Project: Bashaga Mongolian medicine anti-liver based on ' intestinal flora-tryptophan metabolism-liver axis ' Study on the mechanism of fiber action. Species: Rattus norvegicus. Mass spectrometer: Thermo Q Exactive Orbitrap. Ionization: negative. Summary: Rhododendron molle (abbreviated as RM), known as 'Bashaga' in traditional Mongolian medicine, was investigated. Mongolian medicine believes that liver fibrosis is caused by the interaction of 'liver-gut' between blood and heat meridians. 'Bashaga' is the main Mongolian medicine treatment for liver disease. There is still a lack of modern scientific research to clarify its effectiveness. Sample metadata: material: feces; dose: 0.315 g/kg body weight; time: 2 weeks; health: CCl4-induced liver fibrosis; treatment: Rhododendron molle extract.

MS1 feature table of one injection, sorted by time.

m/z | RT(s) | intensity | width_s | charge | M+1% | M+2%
382.2957 | 615 | 9.3e4 | 9 | - | - | -
237.0610 | 615 | 9.2e4 | 69 | - | - | -
115.9151 | 615 | 8.0e4 | 30 | - | - | -
146.9212 | 615 | 7.9e4 | 26 | - | - | -
148.9690 | 615 | 7.8e4 | 11 | - | - | -
321.0430 | 615 | 7.5e4 | 13 | - | - | -
475.1898 | 615 | 7.2e4 | 9 | - | - | -
709.3962 | 615 | 6.5e4 | 9 | - | - | -
547.2725 | 615 | 6.2e4 | 6 | - | - | -
424.1927 | 615 | 5.6e4 | 9 | - | - | -
426.1709 | 615 | 5.3e4 | 9 | - | - | -
439.1403 | 615 | 5.0e4 | 11 | - | - | -
465.2670 | 615 | 4.9e4 | 11 | - | - | -
196.0243 | 615 | 4.8e4 | 11 | - | - | -
370.2206 | 618 | 4.3e5 | 9 | - | - | -
440.2104 | 618 | 3.1e5 | 11 | 1 | 34 | -
118.9255 | 618 | 3.0e5 | 22 | - | - | -
340.1706 | 618 | 2.8e5 | 9 | - | - | -
621.4363 | 618 | 2.7e5 | 15 | 1 | 56 | -
421.2180 | 618 | 1.9e5 | 9 | - | - | -
352.2852 | 618 | 1.7e5 | 17 | 1 | 12 | -
457.3319 | 618 | 1.7e5 | 9 | - | - | -
410.2729 | 618 | 1.6e5 | 6 | - | - | -
368.1654 | 618 | 1.3e5 | 9 | - | - | -
459.3476 | 618 | 1.1e5 | 13 | - | - | -
473.2904 | 618 | 9.9e4 | 9 | - | - | -
601.2680 | 618 | 7.8e4 | 11 | - | - | -
213.0147 | 618 | 4.8e4 | 19 | - | - | -
455.4013 | 618 | 4.5e4 | 24 | - | - | -
443.3162 | 618 | 4.5e4 | 9 | - | - | -
473.3268 | 620 | 3.7e5 | 9 | 1 | 48 | -
535.3481 | 620 | 1.1e5 | 9 | - | - | -
515.2462 | 620 | 5.7e4 | 13 | - | - | -
116.8931 | 620 | 4.8e4 | 19 | - | - | -
531.2410 | 620 | 4.3e4 | 11 | - | - | -
265.0562 | 620 | 3.9e4 | 17 | - | - | -
132.9222 | 622 | 5.3e5 | 43 | - | - | -
326.2697 | 622 | 4.2e5 | 9 | - | - | -
184.9149 | 622 | 1.3e5 | 71 | - | - | -
461.3633 | 622 | 1.1e5 | 9 | - | - | -
415.3217 | 622 | 1.1e5 | 9 | - | - | -
347.2256 | 622 | 9.2e4 | 43 | - | - | -
605.4779 | 622 | 4.9e4 | 39 | - | - | -
365.1402 | 622 | 4.7e4 | 24 | - | - | -
178.8390 | 622 | 4.4e4 | 24 | - | - | -
115.8857 | 622 | 3.9e4 | 28 | - | - | -
189.8501 | 622 | 3.8e4 | 9 | - | - | -
533.2912 | 622 | 3.5e4 | 86 | - | - | -
481.2988 | 622 | 3.4e4 | 19 | - | - | -
509.2878 | 624 | 4.1e5 | 9 | 1 | 51 | -
356.1293 | 624 | 3.1e5 | 9 | - | - | -
346.1004 | 624 | 2.5e5 | 6 | - | - | -
339.1264 | 624 | 2.4e5 | 9 | - | - | -
412.1043 | 624 | 2.2e5 | 9 | - | - | -
473.3633 | 624 | 1.7e5 | 11 | 1 | 34 | -
526.2777 | 624 | 1.3e5 | 9 | - | - | -
325.1320 | 624 | 1.3e5 | 11 | - | - | -
348.0975 | 624 | 6.2e4 | 6 | - | - | -
274.8852 | 624 | 5.8e4 | 36 | - | - | -
814.5565 | 624 | 5.3e4 | 9 | 1 | 64 | -
471.3474 | 624 | 4.8e4 | 30 | - | - | -
131.0700 | 624 | 3.6e4 | 28 | - | - | -
535.3091 | 626 | 2.0e5 | 26 | - | - | -
543.3759 | 626 | 1.9e5 | 11 | 1 | 27 | -
400.2852 | 626 | 1.5e5 | 15 | - | - | -
431.3160 | 626 | 1.5e5 | 15 | 1 | 28 | -
217.8532 | 626 | 1.3e5 | 60 | - | - | -
521.3821 | 626 | 6.9e4 | 28 | - | - | -
218.8518 | 626 | 4.9e4 | 13 | - | - | -
195.1382 | 626 | 4.6e4 | 19 | - | - | -
116.9604 | 626 | 4.6e4 | 17 | - | - | -
115.9526 | 626 | 3.6e4 | 37 | - | - | -
526.3856 | 628 | 2.6e5 | 9 | - | - | -
386.2908 | 628 | 2.3e5 | 9 | - | - | -
338.2698 | 628 | 1.9e5 | 11 | - | - | -
475.3424 | 628 | 1.2e5 | 9 | - | - | -
715.3902 | 628 | 1.2e5 | 15 | - | - | -
480.3802 | 628 | 1.1e5 | 9 | - | - | -
102.9554 | 628 | 3.6e4 | 43 | - | - | -
116.9331 | 628 | 3.6e4 | 26 | - | - | -
378.3010 | 631 | 4.7e5 | 11 | 1 | 25 | -
434.2730 | 631 | 4.4e5 | 9 | 1 | 29 | -
267.9277 | 631 | 1.6e5 | 64 | - | - | -
257.8461 | 631 | 7.8e4 | 30 | - | - | -
264.9443 | 631 | 6.0e4 | 15 | - | - | -
280.9749 | 631 | 4.9e4 | 9 | - | - | -
225.1491 | 631 | 3.9e4 | 26 | - | - | -
352.9051 | 631 | 3.6e4 | 36 | - | - | -
509.3290 | 631 | 3.3e4 | 28 | - | - | -
256.8459 | 633 | 3.2e5 | 41 | - | - | -
366.3008 | 633 | 1.9e5 | 15 | - | - | -
209.0659 | 633 | 1.1e5 | 99 | - | - | -
425.1636 | 633 | 9.0e4 | 6 | - | - | -
443.1529 | 633 | 7.2e4 | 6 | - | - | -
705.5282 | 633 | 6.4e4 | 13 | - | - | -
174.8861 | 633 | 5.8e4 | 45 | - | - | -
191.1069 | 633 | 5.3e4 | 32 | - | - | -
323.8131 | 633 | 5.1e4 | 32 | - | - | -
257.8563 | 633 | 4.5e4 | 19 | - | - | -
306.8230 | 633 | 4.3e4 | 26 | - | - | -
157.0106 | 633 | 4.3e4 | 19 | - | - | -
254.8513 | 633 | 3.9e4 | 19 | - | - | -
255.9214 | 633 | 3.8e4 | 43 | - | - | -
714.4703 | 633 | 3.8e4 | 21 | - | - | -
487.2723 | 633 | 3.7e4 | 17 | - | - | -
215.0010 | 633 | 3.6e4 | 28 | - | - | -
426.8008 | 633 | 3.3e4 | 17 | - | - | -
453.3946 | 635 | 5.1e5 | 45 | 1 | 32 | -
299.2588 | 635 | 4.6e5 | 9 | - | - | -
399.1840 | 635 | 4.0e5 | 11 | - | - | -
542.4169 | 635 | 2.2e5 | 9 | - | - | -
541.2628 | 635 | 1.3e5 | 9 | - | - | -
397.1683 | 635 | 1.2e5 | 13 | - | - | -
447.3477 | 635 | 1.2e5 | 13 | - | - | -
382.2206 | 635 | 8.7e4 | 9 | - | - | -
365.2305 | 635 | 8.6e4 | 11 | - | - | -
561.4138 | 635 | 7.1e4 | 15 | - | - | -
214.8586 | 635 | 6.5e4 | 28 | - | - | -
704.5203 | 635 | 6.4e4 | 9 | - | - | -
536.3124 | 635 | 6.3e4 | 19 | - | - | -
573.2877 | 635 | 6.2e4 | 28 | - | - | -
342.8723 | 635 | 6.0e4 | 19 | - | - | -
222.0015 | 635 | 3.9e4 | 9 | - | - | -
454.3170 | 637 | 4.0e5 | 6 | 1 | 32 | -
475.2516 | 637 | 2.7e5 | 11 | 1 | 42 | -
589.4468 | 637 | 1.4e5 | 41 | - | - | -
489.2517 | 637 | 1.2e5 | 6 | - | - | -
456.2729 | 637 | 1.2e5 | 11 | - | - | -
427.2147 | 637 | 1.1e5 | 11 | - | - | -
116.9306 | 637 | 1.1e5 | 69 | - | - | -
197.9623 | 637 | 8.9e4 | 73 | - | - | -
321.0431 | 637 | 7.7e4 | 13 | - | - | -
490.2379 | 637 | 7.5e4 | 11 | - | - | -
517.0753 | 637 | 6.8e4 | 13 | - | - | -
760.5158 | 637 | 6.5e4 | 13 | - | - | -
359.8625 | 637 | 6.2e4 | 26 | - | - | -
467.3190 | 637 | 5.8e4 | 26 | - | - | -
323.9089 | 637 | 5.3e4 | 17 | - | - | -
125.9275 | 637 | 5.0e4 | 17 | - | - | -
118.9255 | 639 | 4.2e5 | 26 | - | - | -
370.9442 | 639 | 1.3e5 | 54 | - | - | -
382.1446 | 639 | 1.2e5 | 6 | - | - | -
295.9224 | 639 | 9.0e4 | 36 | - | - | -
519.0725 | 639 | 8.9e4 | 13 | - | - | -
157.9695 | 639 | 8.3e4 | 26 | - | - | -
778.5657 | 639 | 7.8e4 | 11 | - | - | -
185.9678 | 639 | 6.3e4 | 56 | - | - | -
235.8434 | 639 | 6.1e4 | 17 | - | - | -
763.5352 | 639 | 5.3e4 | 13 | - | - | -
238.8351 | 639 | 4.7e4 | 34 | - | - | -
285.8411 | 639 | 4.2e4 | 24 | - | - | -
454.2260 | 641 | 2.5e5 | 6 | - | - | -
422.2889 | 641 | 1.4e5 | 6 | - | - | -
115.9150 | 641 | 1.3e5 | 36 | - | - | -
438.1197 | 641 | 1.1e5 | 8 | - | - | -
351.1474 | 641 | 9.9e4 | 11 | - | - | -
339.0568 | 641 | 3.6e4 | 15 | - | - | -
150.8883 | 643 | 1.2e5 | 8 | - | - | -
146.9204 | 643 | 9.3e4 | 13 | - | - | -
355.3213 | 643 | 8.8e4 | 15 | - | - | -
486.9028 | 643 | 7.4e4 | 15 | - | - | -
285.2433 | 645 | 4.4e5 | 11 | - | - | -
284.8409 | 645 | 1.4e5 | 39 | - | - | -
416.3164 | 645 | 1.2e5 | 6 | - | - | -
340.2849 | 645 | 1.1e5 | 13 | - | - | -
116.0240 | 645 | 7.3e4 | 36 | - | - | -
212.9102 | 645 | 6.1e4 | 17 | - | - | -
116.8934 | 645 | 5.7e4 | 34 | - | - | -
389.3056 | 648 | 2.4e5 | 11 | - | - | -
352.2852 | 648 | 2.4e5 | 15 | 1 | 24 | -
511.2769 | 648 | 8.9e4 | 11 | - | - | -
611.4868 | 648 | 7.0e4 | 9 | - | - | -
494.2883 | 648 | 5.7e4 | 9 | - | - | -
663.3559 | 648 | 4.8e4 | 17 | - | - | -
381.3371 | 650 | 2.8e5 | 17 | 1 | 26 | -
461.3632 | 650 | 2.7e5 | 15 | 1 | 45 | -
132.8666 | 650 | 2.5e5 | 17 | - | - | -
489.2310 | 650 | 1.2e5 | 11 | - | - | -
279.0092 | 650 | 1.2e5 | 77 | - | - | -
447.3471 | 650 | 7.0e4 | 9 | - | - | -
213.0145 | 650 | 6.2e4 | 9 | - | - | -
117.0180 | 650 | 5.0e4 | 45 | - | - | -
339.1476 | 652 | 4.5e5 | 6 | 1 | 18 | -
492.2419 | 652 | 4.1e5 | 9 | - | - | -
360.1162 | 652 | 2.8e5 | 6 | - | - | -
454.2263 | 652 | 2.4e5 | 9 | - | - | -
137.0232 | 652 | 1.8e5 | 92 | - | - | -
461.3269 | 652 | 1.6e5 | 9 | - | - | -
509.0547 | 652 | 1.6e5 | 6 | - | - | -
555.2767 | 652 | 1.4e5 | 9 | - | - | -
346.9966 | 652 | 8.4e4 | 26 | - | - | -
418.9151 | 652 | 7.5e4 | 17 | - | - | -
439.2785 | 652 | 7.2e4 | 15 | - | - | -
180.8391 | 652 | 7.2e4 | 24 | - | - | -
533.2920 | 652 | 6.2e4 | 15 | - | - | -
137.9655 | 652 | 5.5e4 | 28 | - | - | -
561.4468 | 652 | 5.4e4 | 6 | - | - | -
116.9608 | 652 | 5.2e4 | 36 | - | - | -
479.3587 | 654 | 1.7e5 | 6 | - | - | -
333.9378 | 654 | 1.2e5 | 77 | - | - | -
